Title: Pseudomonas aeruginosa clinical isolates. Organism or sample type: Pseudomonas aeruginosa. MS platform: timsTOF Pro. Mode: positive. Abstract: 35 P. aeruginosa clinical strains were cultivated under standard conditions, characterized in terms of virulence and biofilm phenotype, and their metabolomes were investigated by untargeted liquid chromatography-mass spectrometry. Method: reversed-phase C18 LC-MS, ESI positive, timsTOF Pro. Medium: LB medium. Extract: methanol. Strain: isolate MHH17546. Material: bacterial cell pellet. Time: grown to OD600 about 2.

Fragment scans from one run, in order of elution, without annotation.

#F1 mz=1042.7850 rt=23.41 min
90.9770 (91.6)
132.9887 (6.1)
156.9521 (13.3)
157.1010 (5.0)
157.9582 (5.1)
158.9640 (100.0)
159.0233 (6.1)
161.0194 (5.3)
161.0374 (5.5)
172.0328 (5.0)
200.8651 (4.5)
224.9439 (5.6)
225.9438 (4.2)
226.9513 (42.3)
261.1268 (5.6)
300.0719 (5.0)
329.0553 (4.1)
360.9132 (5.0)
362.9258 (34.5)
363.9318 (4.1)
406.0443 (4.5)
430.9180 (28.2)
431.9143 (4.2)
472.9090 (4.5)
496.8916 (12.2)
498.8992 (28.5)
501.9828 (4.5)
566.0387 (4.1)
566.8896 (20.3)
603.4639 (4.2)
634.8734 (10.0)
644.6078 (6.4)
702.8611 (10.9)
704.8602 (4.5)
770.8459 (5.5)
829.8060 (4.7)

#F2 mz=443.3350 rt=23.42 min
114.0905 (2.3)
158.9657 (6.9)
167.1753 (2.9)
171.0040 (4.4)
172.0363 (5.8)
174.1313 (3.5)
177.0595 (4.7)
184.1147 (3.4)
202.0984 (6.0)
230.0971 (3.7)
232.0968 (5.8)
232.1154 (3.1)
237.0463 (3.1)
245.2058 (4.8)
255.0196 (3.9)
266.1369 (3.8)
315.1956 (4.4)
346.2497 (2.3)
377.1726 (5.3)
384.2784 (2.6)
386.9358 (2.0)
396.2071 (3.1)
426.2817 (3.5)
428.2148 (2.0)
443.3345 (100.0)

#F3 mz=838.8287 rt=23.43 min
69.0695 (3.0)
90.9770 (100.0)
158.9647 (17.3)
162.0505 (3.2)
174.1329 (4.2)
180.9571 (2.3)
226.9522 (76.2)
227.9546 (2.2)
291.1784 (2.1)
294.9397 (18.8)
362.9279 (28.7)
363.9344 (2.4)
366.2020 (2.1)
388.1936 (2.1)
428.9080 (2.1)
430.9130 (28.1)
431.9203 (4.3)
498.9014 (5.5)
821.5479 (2.3)

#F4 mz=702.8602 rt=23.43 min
90.9773 (45.9)
156.9537 (3.1)
158.9648 (18.7)
226.9519 (100.0)
227.9565 (4.3)
294.9403 (6.2)
362.9276 (8.4)
430.9175 (5.9)
618.3648 (2.3)

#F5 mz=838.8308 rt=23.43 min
90.9767 (100.0)
146.0962 (3.7)
156.9549 (2.5)
158.0969 (3.5)
158.9652 (16.6)
174.1302 (3.5)
224.9394 (2.3)
226.9526 (71.7)
227.9537 (3.1)
262.1566 (2.0)
265.9666 (2.5)
294.9362 (6.4)
315.1790 (2.2)
360.9169 (2.5)
362.9289 (26.2)
430.9145 (18.1)
498.9006 (2.7)
564.8733 (2.4)
566.8871 (3.1)
808.4935 (2.0)
836.5667 (2.1)

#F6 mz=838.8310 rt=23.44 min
90.9769 (100.0)
156.9532 (7.7)
157.9578 (2.3)
158.9642 (36.1)
159.9678 (2.0)
174.1294 (3.8)
226.9526 (85.4)
227.9592 (5.4)
251.1820 (2.0)
265.1641 (2.4)
284.9346 (2.1)
292.9296 (2.2)
294.9404 (6.1)
298.0289 (3.1)
362.9266 (39.2)
419.1777 (2.1)
429.3163 (2.5)
430.9124 (16.0)
498.9027 (5.4)
526.9099 (2.0)
681.5452 (2.3)
702.8661 (2.6)
806.5566 (2.4)
836.7978 (2.6)

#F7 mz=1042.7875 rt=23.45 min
90.9772 (13.2)
97.1027 (4.7)
158.9657 (14.0)
176.0125 (5.0)
216.9265 (5.8)
225.9512 (3.8)
226.9520 (100.0)
228.9627 (4.0)
282.1797 (3.7)
292.9348 (3.3)
294.9359 (3.3)
298.0217 (3.6)
312.0414 (3.7)
361.9286 (5.2)
362.9280 (21.9)
430.9187 (19.2)
498.9037 (7.4)
515.1277 (4.0)
541.3473 (5.2)
566.8854 (8.6)
577.8979 (4.6)
620.9017 (3.6)
634.8765 (21.4)
635.8850 (5.0)
702.8607 (23.2)
770.8448 (42.3)
795.2110 (4.6)
804.8387 (4.2)
837.8328 (3.8)
838.8342 (18.7)
839.8461 (4.0)
873.3210 (3.8)
906.8224 (9.7)
907.8152 (6.9)
941.8429 (5.9)
1008.8051 (4.6)

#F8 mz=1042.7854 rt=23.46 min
90.9774 (100.0)
91.9786 (4.5)
95.0338 (7.6)
130.1597 (4.9)
135.0010 (3.9)
156.9544 (26.1)
158.0960 (5.6)
158.9649 (62.7)
162.0501 (4.2)
198.9555 (5.3)
210.0074 (8.0)
224.9456 (4.5)
226.9521 (45.0)
265.1794 (4.3)
294.9406 (4.3)
302.2125 (3.9)
312.0374 (5.2)
360.9124 (4.3)
362.9259 (16.2)
363.9284 (4.2)
430.9179 (31.6)
432.9098 (7.0)
459.2606 (6.4)
496.8920 (9.7)
498.9036 (26.1)
535.3082 (4.2)
544.4045 (5.1)
564.8835 (4.2)
566.8895 (23.0)
570.0579 (4.0)
632.8689 (4.6)
634.8753 (16.2)
637.8776 (4.2)
700.8516 (4.0)
702.8663 (4.5)
965.7368 (4.8)

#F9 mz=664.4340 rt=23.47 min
45.0323 (1.8)
67.0143 (1.8)
90.9765 (1.6)
90.9842 (1.9)
101.0707 (5.3)
103.0151 (1.6)
117.0932 (2.7)
134.0900 (1.3)
158.9636 (3.7)
188.1463 (2.2)
189.1000 (1.9)
216.9220 (2.8)
218.1175 (1.4)
226.9505 (4.6)
242.9302 (2.1)
338.2816 (1.7)
350.1851 (1.2)
360.9246 (1.5)
390.9062 (1.3)
477.3875 (1.4)
549.5194 (1.3)
604.9780 (1.6)
662.5627 (1.4)
662.6563 (6.4)
664.4351 (100.0)

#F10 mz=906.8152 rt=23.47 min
82.0177 (2.9)
90.9767 (100.0)
91.9790 (3.0)
129.9879 (3.0)
134.0972 (2.2)
148.0361 (2.4)
156.9550 (6.9)
158.9660 (22.1)
162.0498 (3.5)
175.1394 (2.3)
195.1149 (2.6)
221.2080 (2.6)
224.9431 (2.4)
226.9520 (67.0)
227.0251 (2.4)
227.9548 (2.8)
228.9565 (3.9)
265.1007 (3.3)
265.9606 (2.8)
294.9380 (3.5)
300.2660 (2.2)
362.9276 (25.5)
426.1077 (2.6)
430.9152 (21.9)
432.9143 (3.4)
496.9016 (5.0)
498.9105 (4.7)
500.9062 (2.4)
544.0012 (3.2)
566.8909 (2.7)
634.8754 (3.3)
635.9041 (2.7)
665.9458 (4.4)
702.8570 (2.4)
717.5817 (2.2)
903.8804 (2.6)

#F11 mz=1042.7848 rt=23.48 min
90.9773 (100.0)
91.9785 (3.1)
91.9894 (3.9)
156.9568 (4.3)
158.0925 (3.2)
158.9638 (41.0)
159.9686 (5.0)
162.0521 (8.5)
165.1160 (3.3)
175.1354 (2.9)
176.0663 (3.0)
194.1131 (2.9)
198.1247 (3.3)
210.1100 (3.8)
216.9246 (3.3)
226.9520 (42.2)
289.9939 (3.9)
344.1854 (3.1)
354.0409 (3.6)
362.9273 (12.6)
374.9297 (3.9)
388.9432 (4.1)
430.9149 (48.4)
462.0621 (3.1)
484.2744 (3.2)
491.2755 (4.1)
496.8894 (3.8)
498.9017 (15.8)
566.8902 (7.9)
634.8727 (9.7)
669.3355 (3.4)
700.8534 (4.2)
702.8559 (5.4)
712.3326 (3.1)
723.3669 (3.0)
770.8433 (3.3)

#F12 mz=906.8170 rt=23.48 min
90.9768 (100.0)
129.9914 (2.7)
156.9539 (8.9)
157.0235 (3.6)
158.0940 (2.8)
158.9633 (27.3)
159.9672 (2.8)
162.0497 (2.6)
174.1275 (7.2)
175.0862 (3.1)
197.0815 (3.3)
224.9395 (3.5)
226.9527 (59.4)
272.1333 (3.0)
283.0754 (3.2)
292.9330 (6.3)
294.9370 (11.1)
330.8570 (3.7)
351.0504 (2.7)
362.9266 (42.8)
363.9286 (8.7)
364.9281 (4.3)
428.9050 (3.5)
430.9127 (29.2)
431.9184 (4.4)
434.9786 (2.9)
496.8896 (2.9)
498.8972 (7.7)
564.8714 (3.4)
566.8856 (8.5)
634.8882 (3.9)
636.9236 (3.0)
697.5702 (2.9)
702.8623 (3.5)
904.1158 (4.3)
904.8562 (3.2)

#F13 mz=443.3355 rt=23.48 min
45.0326 (6.1)
95.0844 (10.0)
116.1062 (5.7)
137.0970 (6.4)
146.0938 (4.3)
158.0962 (5.1)
158.9625 (4.7)
174.1271 (4.5)
218.0912 (7.8)
231.0879 (9.4)
238.9557 (3.5)
241.0091 (6.6)
255.1120 (4.1)
270.1872 (4.1)
275.1562 (5.9)
287.1645 (5.9)
306.9414 (5.9)
307.1172 (6.8)
307.1499 (6.4)
308.1268 (3.9)
309.1694 (8.4)
315.1896 (3.9)
411.2585 (4.5)
443.3353 (100.0)

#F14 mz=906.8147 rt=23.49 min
90.9771 (100.0)
132.0794 (2.3)
139.0729 (3.1)
156.9564 (14.0)
156.9868 (3.3)
158.0959 (2.6)
158.9637 (38.2)
159.9709 (2.5)
161.0190 (3.7)
162.0494 (2.7)
173.1298 (2.7)
174.1301 (6.1)
176.0682 (2.3)
216.9245 (3.1)
218.9163 (2.7)
224.9431 (4.9)
226.9515 (64.0)
227.9558 (6.7)
242.9237 (5.1)
294.9386 (12.9)
302.1724 (3.6)
362.9295 (19.1)
363.9305 (4.9)
393.9052 (2.5)
429.1194 (2.6)
430.9156 (32.7)
431.0974 (2.7)
446.8745 (2.4)
496.8878 (4.5)
498.9000 (4.4)
566.8879 (8.3)
634.8765 (3.7)
702.8529 (3.6)
826.8301 (2.8)
895.9965 (2.9)
904.8275 (3.6)

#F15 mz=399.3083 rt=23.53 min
81.0184 (13.2)
85.1017 (6.3)
94.0263 (14.4)
128.1090 (6.3)
136.0736 (5.6)
158.9624 (6.3)
165.1127 (5.9)
199.1392 (7.4)
210.1108 (9.1)
249.2021 (3.9)
291.1465 (2.9)
312.1727 (4.2)
333.1646 (4.3)
357.2234 (3.7)
367.1804 (3.6)
397.2495 (2.8)
399.3080 (100.0)

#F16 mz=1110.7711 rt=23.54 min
90.9774 (76.8)
128.9512 (5.2)
129.9892 (5.6)
156.9558 (5.9)
158.9641 (100.0)
159.9665 (6.0)
166.1151 (6.6)
169.0747 (5.0)
172.1105 (3.6)
174.1282 (8.7)
224.9418 (8.5)
226.9524 (41.7)
232.0891 (4.0)
235.1283 (4.9)
281.9378 (4.0)
300.8932 (3.9)
317.2071 (4.4)
362.9250 (19.9)
382.9709 (4.0)
430.9146 (18.3)
470.3430 (3.9)
496.8904 (7.2)
498.9014 (17.6)
561.3384 (4.0)
566.8886 (22.2)
567.8889 (5.9)
634.8766 (26.5)
636.8803 (3.7)
702.8625 (6.2)
770.8474 (7.5)
807.7274 (3.6)
980.7475 (3.7)
997.7062 (4.3)
1013.8798 (4.2)
1101.7526 (4.4)
1108.7699 (5.0)

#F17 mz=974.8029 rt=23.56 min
80.9493 (4.0)
81.0182 (4.1)
90.9771 (100.0)
110.0957 (4.6)
134.0173 (5.3)
135.0026 (4.2)
156.9570 (18.5)
158.9653 (64.7)
174.1276 (4.8)
218.9206 (5.3)
226.9515 (73.1)
288.1314 (4.8)
294.9426 (4.4)
305.1521 (4.2)
307.1229 (3.6)
319.1226 (4.1)
362.9276 (39.2)
366.2071 (3.8)
371.2568 (4.2)
417.2293 (3.4)
430.9171 (45.2)
432.9142 (4.6)
447.8888 (4.4)
498.8989 (19.3)
566.8822 (11.7)
634.8743 (8.7)
635.8762 (3.6)
700.8600 (3.6)
702.8815 (4.2)
770.8418 (11.4)
838.8375 (3.4)
868.1794 (4.4)
904.5503 (3.4)
906.8047 (5.8)
911.7951 (3.7)
972.2316 (4.1)

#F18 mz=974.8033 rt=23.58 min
59.0499 (3.7)
90.9765 (100.0)
94.0298 (3.7)
97.1001 (3.3)
156.9540 (8.9)
158.9639 (33.7)
159.9659 (2.6)
170.0235 (3.2)
175.0362 (3.3)
186.1271 (3.3)
196.1123 (2.6)
200.9541 (2.8)
215.0698 (2.7)
224.9389 (6.8)
226.9532 (41.8)
227.9751 (3.9)
256.9681 (2.8)
294.9402 (5.8)
295.9492 (3.8)
311.1465 (3.3)
342.2112 (4.1)
362.9269 (25.9)
401.1976 (3.0)
414.2290 (3.3)
428.9042 (2.6)
430.9140 (47.8)
432.1693 (2.9)
433.9989 (2.7)
498.9023 (15.1)
566.8842 (4.1)
634.8809 (3.3)
770.8403 (4.5)
836.8403 (3.3)
846.0818 (2.7)
906.8212 (3.0)
929.7407 (2.9)

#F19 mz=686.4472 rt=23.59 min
83.0858 (2.8)
84.0652 (2.7)
90.9759 (6.1)
101.0698 (1.4)
131.0921 (1.6)
134.0985 (1.8)
146.0996 (2.1)
158.9589 (2.4)
162.0493 (2.3)
164.0690 (2.4)
174.1306 (1.6)
179.1215 (2.1)
184.9869 (2.4)
203.0257 (2.3)
203.1640 (2.5)
209.0230 (1.8)
226.9569 (4.9)
302.1910 (1.9)
333.9497 (1.5)
441.3007 (1.8)
491.2661 (2.0)
498.8962 (1.8)
549.1456 (2.4)
550.3254 (1.6)
559.4279 (1.6)
573.5320 (1.6)
587.2889 (2.0)
599.3295 (1.8)
600.1809 (2.5)
619.4252 (1.4)
620.4420 (3.2)
679.9989 (2.0)
684.4650 (3.6)
684.6388 (7.7)
686.4481 (100.0)

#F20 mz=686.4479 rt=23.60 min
69.0710 (2.2)
90.9770 (4.6)
129.0638 (2.9)
174.9409 (3.1)
214.1544 (2.3)
217.0075 (3.3)
219.0250 (1.8)
224.1454 (1.5)
225.1039 (2.5)
226.9536 (2.3)
249.9397 (2.9)
277.1478 (4.6)
280.9778 (1.9)
294.9386 (1.9)
319.1946 (2.9)
334.1638 (1.8)
347.1009 (2.0)
354.8910 (1.9)
430.9165 (2.8)
507.2820 (1.4)
585.4269 (2.8)
586.5205 (1.4)
603.3529 (1.6)
612.4245 (2.7)
619.4460 (2.8)
620.4678 (2.9)
650.9013 (2.5)
656.3717 (2.3)
672.4877 (1.8)
672.8415 (1.6)
684.4681 (2.3)
684.6160 (1.5)
684.6416 (13.1)
684.8217 (3.2)
686.4469 (100.0)

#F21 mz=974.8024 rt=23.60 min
62.9854 (5.4)
81.0315 (5.1)
90.9771 (100.0)
106.9509 (5.2)
107.9662 (4.9)
132.0888 (4.7)
132.9882 (4.0)
156.9547 (8.4)
158.0187 (4.2)
158.9649 (47.5)
162.0496 (4.6)
174.1248 (5.1)
176.0658 (7.0)
181.0885 (4.6)
226.9521 (30.3)
284.9093 (4.8)
292.9312 (4.2)
294.9414 (12.9)
295.9409 (4.3)
352.9097 (6.6)
360.9140 (7.4)
362.9272 (47.4)
428.9004 (4.5)
430.9147 (48.9)
431.9106 (8.2)
496.8911 (8.3)
498.9054 (10.5)
539.1837 (4.1)
557.8661 (5.1)
565.8824 (4.0)
566.8878 (11.1)
634.8794 (11.8)
770.8442 (7.0)
838.8195 (4.6)
939.1514 (4.2)
951.8677 (4.3)

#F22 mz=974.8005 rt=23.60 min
90.9768 (100.0)
91.9791 (4.5)
99.0818 (4.4)
101.0717 (4.1)
106.9490 (3.2)
140.0806 (4.2)
144.9299 (4.1)
156.9539 (6.0)
158.9645 (36.5)
162.0485 (4.5)
164.9211 (6.4)
176.0720 (3.9)
189.1049 (3.9)
198.1075 (3.6)
226.9521 (36.7)
227.9552 (3.9)
230.0359 (3.9)
238.9504 (5.9)
283.1181 (3.5)
294.9408 (9.6)
295.9447 (4.0)
296.9429 (3.2)
299.9665 (3.4)
347.1541 (4.1)
362.9273 (38.8)
400.2251 (4.7)
428.9059 (6.4)
430.9147 (58.5)
496.8920 (10.2)
498.9033 (21.3)
500.9004 (5.2)
566.8870 (13.3)
664.2073 (3.9)
670.0367 (3.6)
741.8805 (4.4)
973.2075 (4.0)

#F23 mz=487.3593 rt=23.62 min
81.0178 (24.6)
90.9769 (31.5)
107.0772 (5.1)
116.0693 (4.4)
132.0795 (6.2)
150.0889 (4.8)
151.0968 (8.5)
156.9518 (4.4)
158.9653 (18.1)
164.0513 (5.7)
164.1051 (7.8)
165.1120 (28.0)
166.1168 (5.7)
174.1375 (4.8)
180.1021 (4.4)
194.1141 (34.0)
210.0980 (4.2)
210.1101 (3.5)
215.0641 (4.6)
216.9240 (9.6)
223.1426 (3.9)
224.9378 (4.4)
226.9486 (6.7)
226.9611 (5.8)
282.8986 (4.2)
284.9215 (6.7)
291.1964 (4.2)
305.1674 (3.7)
305.2113 (3.5)
315.3002 (4.6)
350.9862 (6.7)
351.2369 (7.3)
374.2946 (5.5)
414.2862 (5.5)
448.2739 (4.1)
487.3592 (100.0)

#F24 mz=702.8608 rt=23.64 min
59.0588 (2.6)
90.9766 (65.0)
101.0717 (3.5)
158.9638 (13.7)
159.9696 (2.0)
226.9519 (100.0)
227.9538 (4.9)
292.9332 (2.4)
294.9412 (3.3)
362.9241 (10.6)
366.8969 (2.0)
430.9195 (2.9)
498.9013 (2.0)

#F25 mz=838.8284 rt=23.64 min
90.9772 (100.0)
101.0744 (2.3)
148.0797 (2.1)
156.9552 (6.0)
158.9638 (25.6)
170.0972 (2.6)
174.1276 (6.6)
226.9519 (80.9)
227.9566 (8.0)
287.1487 (2.1)
294.9399 (12.6)
352.8982 (3.4)
362.9265 (26.8)
363.9310 (5.8)
366.0156 (2.5)
369.9630 (2.3)
384.1588 (2.3)
386.1829 (3.2)
416.2882 (2.1)
430.9125 (21.3)
439.9489 (2.3)
496.8881 (2.3)
498.9007 (3.5)
562.8660 (2.1)
566.8856 (3.8)
601.4869 (2.1)
836.7781 (4.2)

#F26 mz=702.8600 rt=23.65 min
90.9770 (72.6)
156.9556 (2.3)
158.9641 (23.1)
162.0509 (4.4)
224.9406 (3.6)
226.9521 (100.0)
227.9531 (2.8)
228.9568 (4.7)
294.9392 (7.1)
352.2986 (2.3)
362.9275 (10.0)
363.9264 (3.1)
430.9132 (7.5)
700.6696 (6.6)
700.8218 (2.4)
701.1344 (2.2)

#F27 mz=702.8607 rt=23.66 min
90.9768 (53.6)
156.9646 (2.2)
158.9649 (18.2)
226.9521 (100.0)
227.9545 (2.9)
292.9305 (2.3)
294.9407 (2.9)
362.9276 (8.7)
430.9112 (2.0)

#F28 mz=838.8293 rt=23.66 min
81.0315 (3.1)
90.9770 (100.0)
91.9797 (3.5)
101.0697 (2.9)
154.1231 (3.5)
156.9559 (3.5)
158.9653 (43.9)
173.1043 (2.8)
175.0358 (2.7)
190.1256 (2.5)
200.8831 (3.1)
226.9523 (68.4)
227.9558 (4.6)
292.9289 (7.2)
294.9394 (12.4)
295.9477 (3.4)
298.0261 (2.5)
307.1237 (2.6)
360.9086 (2.5)
362.9269 (47.2)
363.9334 (3.1)
371.1787 (2.5)
378.9026 (2.9)
387.1836 (4.4)
430.9139 (26.0)
462.2677 (2.5)
496.8876 (4.0)
498.9010 (12.6)
515.4470 (2.5)
537.4302 (3.0)
566.8887 (2.9)
576.5456 (2.6)
634.8784 (4.6)
663.4535 (2.5)
836.7800 (2.8)
837.2487 (3.8)

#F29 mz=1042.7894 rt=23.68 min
59.0728 (5.1)
90.9766 (100.0)
132.9868 (4.2)
135.0009 (4.8)
144.0784 (8.9)
158.9649 (83.0)
176.0662 (5.5)
177.0838 (4.2)
207.0793 (4.8)
224.9411 (10.1)
226.9512 (51.6)
294.9379 (16.7)
298.0206 (4.2)
360.9238 (4.8)
362.9290 (15.0)
364.9341 (5.8)
402.1690 (5.9)
430.9137 (49.4)
457.0695 (5.1)
488.8587 (3.9)
496.8942 (3.7)
498.9028 (23.7)
499.9071 (6.1)
506.9178 (5.1)
550.5343 (4.2)
566.8904 (19.2)
569.0511 (3.9)
574.1541 (5.1)
594.3870 (5.5)
632.6089 (4.0)
634.8669 (4.0)
838.8459 (3.9)
843.5049 (4.0)
874.5496 (4.0)
974.8028 (4.2)
1009.7379 (3.9)

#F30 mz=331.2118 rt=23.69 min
73.0296 (11.1)
98.9844 (16.8)
117.0746 (8.3)
158.0956 (15.8)
159.1002 (13.2)
172.1128 (9.8)
174.1273 (10.1)
180.0767 (7.3)
198.1293 (9.8)
207.1059 (9.1)
240.2675 (6.0)
265.1036 (8.0)
273.1062 (6.2)
273.1633 (6.2)
299.1522 (6.7)
301.0555 (11.7)
331.2117 (100.0)

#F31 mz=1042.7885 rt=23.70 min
90.9775 (100.0)
91.9799 (3.3)
129.9836 (4.5)
156.9538 (8.1)
158.9653 (33.5)
170.0957 (4.7)
176.0645 (5.3)
226.8881 (3.4)
226.9517 (32.7)
228.9607 (3.1)
233.0450 (3.6)
251.1272 (2.7)
252.9811 (3.2)
268.2179 (3.7)
275.1248 (2.7)
294.9385 (3.4)
362.9271 (15.6)
363.9256 (2.9)
364.9334 (3.1)
429.2547 (3.4)
430.9129 (29.9)
496.8957 (5.5)
498.9062 (17.3)
500.8934 (3.8)
531.2358 (2.7)
547.9086 (4.1)
563.2869 (2.8)
566.8843 (8.5)
634.8712 (7.5)
702.8512 (6.9)
702.8740 (3.7)
703.8597 (5.1)
711.4424 (2.8)
869.5731 (2.8)
906.8287 (2.8)
1011.7544 (4.8)

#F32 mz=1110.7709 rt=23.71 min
90.9768 (53.5)
91.9844 (7.8)
107.9677 (7.5)
156.9540 (8.3)
158.9649 (100.0)
162.0475 (4.2)
170.9592 (3.8)
174.1275 (8.5)
176.0680 (5.7)
218.1522 (4.0)
224.9439 (5.1)
226.9529 (61.9)
226.9752 (6.5)
227.9558 (10.0)
228.9559 (4.2)
230.0408 (4.2)
275.1559 (4.8)
305.1928 (6.8)
362.9287 (9.2)
363.9348 (5.1)
429.9214 (4.8)
430.9143 (35.1)
431.9167 (10.6)
453.8957 (4.3)
497.9464 (4.8)
498.9012 (14.8)
565.9602 (4.5)
566.8924 (18.9)
567.9009 (5.5)
567.9604 (4.0)
634.8810 (9.4)
692.8375 (4.2)
702.8597 (12.2)
703.8330 (4.2)
782.5389 (4.9)
974.7938 (4.3)

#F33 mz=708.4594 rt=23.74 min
80.9497 (3.0)
89.0575 (2.2)
90.9762 (2.1)
95.0854 (3.3)
101.0716 (7.2)
158.0965 (1.9)
158.9655 (3.6)
176.0665 (2.8)
183.0966 (2.5)
194.1177 (3.0)
207.0950 (2.0)
209.1064 (2.6)
226.9500 (2.2)
231.0571 (1.8)
261.0737 (2.4)
301.1371 (3.4)
312.0399 (2.2)
376.8896 (1.8)
405.1252 (2.5)
525.2865 (2.1)
566.8855 (2.3)
571.3905 (2.1)
573.2430 (1.9)
582.8691 (1.8)
607.3704 (2.5)
628.0994 (3.3)
634.8611 (2.3)
647.9389 (2.3)
660.6332 (1.9)
665.5762 (2.3)
667.5776 (1.9)
694.8123 (2.9)
699.4675 (2.8)
706.6357 (1.9)
706.7272 (3.5)
708.4612 (100.0)

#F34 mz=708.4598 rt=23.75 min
71.0837 (3.0)
90.9771 (4.8)
96.9213 (6.6)
101.0710 (5.4)
102.1269 (3.7)
155.1792 (3.5)
158.0996 (2.8)
158.9668 (2.6)
163.0352 (3.2)
166.0905 (3.5)
172.9280 (2.7)
174.1281 (5.3)
188.1055 (4.5)
190.0685 (3.0)
224.9401 (2.8)
232.0939 (3.8)
233.0959 (3.5)
241.0387 (2.8)
260.1680 (2.9)
299.0126 (2.5)
300.0045 (3.1)
301.2112 (3.4)
310.9080 (4.6)
334.9406 (2.7)
346.0184 (3.7)
352.2444 (3.7)
436.8562 (3.4)
488.2617 (3.6)
494.3206 (2.4)
642.9258 (3.1)
673.9841 (3.0)
679.4397 (3.0)
684.4897 (3.9)
706.6275 (4.1)
706.7185 (6.0)
708.4592 (100.0)

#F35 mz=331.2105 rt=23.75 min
95.0830 (7.7)
109.1020 (5.9)
128.9550 (7.3)
134.0951 (8.7)
144.0855 (11.9)
157.0862 (11.2)
159.0983 (6.1)
171.1024 (8.4)
184.1137 (4.7)
200.0674 (8.0)
213.1423 (7.3)
287.1511 (9.1)
315.1870 (6.3)
331.2101 (100.0)

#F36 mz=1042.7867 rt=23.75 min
90.9765 (8.3)
102.1264 (4.4)
158.9633 (6.6)
226.9515 (100.0)
227.9534 (5.1)
228.9536 (5.9)
255.9364 (3.6)
294.9381 (16.2)
298.0379 (3.8)
316.0853 (3.6)
346.0277 (3.4)
362.9280 (31.2)
363.9234 (3.5)
390.8813 (3.4)
428.9054 (3.8)
430.9138 (31.4)
432.9197 (3.7)
476.9453 (3.3)
498.8884 (3.9)
536.8273 (3.3)
566.8922 (9.5)
634.8770 (11.4)
635.8797 (3.2)
702.8624 (9.3)
703.8621 (4.4)
770.8445 (23.3)
770.8859 (4.5)
771.8508 (5.3)
838.8351 (8.3)
839.8312 (8.9)
872.8282 (6.0)
906.8118 (6.0)
943.6071 (4.2)
993.7841 (3.2)
1007.7903 (4.4)
1042.7861 (5.1)

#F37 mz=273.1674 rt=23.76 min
81.0705 (6.2)
125.9576 (4.9)
132.0790 (10.6)
167.0610 (4.7)
190.1161 (7.9)
191.1112 (7.6)
216.1424 (9.6)
273.1668 (100.0)

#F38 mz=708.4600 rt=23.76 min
59.0499 (2.8)
82.9445 (1.6)
90.9754 (4.4)
96.9239 (2.6)
101.0714 (2.4)
101.0797 (2.0)
119.0891 (2.0)
135.0039 (1.9)
155.1051 (2.7)
156.9567 (1.9)
158.9662 (1.9)
166.0926 (2.3)
174.0936 (2.3)
174.1272 (3.3)
174.9387 (4.4)
175.1333 (1.6)
177.1117 (1.8)
189.0982 (1.6)
226.9495 (2.6)
232.1000 (2.6)
233.0932 (1.6)
242.9227 (2.1)
283.0492 (3.1)
331.2202 (1.7)
437.1845 (2.1)
457.2383 (1.7)
523.3368 (1.7)
606.6022 (2.0)
642.8113 (2.6)
677.1164 (2.8)
684.7653 (2.3)
692.5709 (1.9)
706.4832 (3.1)
706.6241 (3.9)
706.7289 (3.6)
708.4601 (100.0)

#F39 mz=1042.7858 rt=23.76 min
57.0680 (8.2)
90.9767 (100.0)
91.9787 (9.6)
122.1022 (5.7)
156.9536 (12.1)
157.0871 (5.3)
158.9648 (92.4)
159.9678 (5.9)
162.0475 (6.9)
174.1284 (7.5)
184.8873 (5.7)
191.1311 (6.9)
194.9632 (6.0)
224.9415 (8.3)
226.9527 (23.3)
227.9494 (6.4)
227.9672 (5.5)
242.9224 (6.9)
294.9246 (10.5)
295.0121 (5.2)
301.0969 (5.2)
302.0147 (5.2)
362.9287 (38.5)
363.9273 (6.4)
375.1988 (5.5)
385.1238 (5.5)
415.2180 (5.9)
430.9147 (52.2)
498.9032 (29.0)
499.9087 (5.3)
500.9099 (6.0)
566.8915 (11.2)
636.8812 (8.5)
702.8633 (19.5)
750.7911 (5.7)
771.8549 (6.4)

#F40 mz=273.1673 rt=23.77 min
57.0677 (9.7)
62.9800 (4.4)
95.0861 (9.5)
118.9692 (9.7)
123.1192 (7.2)
130.0660 (4.9)
172.0752 (7.4)
172.9934 (6.4)
174.0545 (11.3)
175.0614 (6.2)
189.0767 (3.8)
214.1652 (5.9)
273.1686 (100.0)
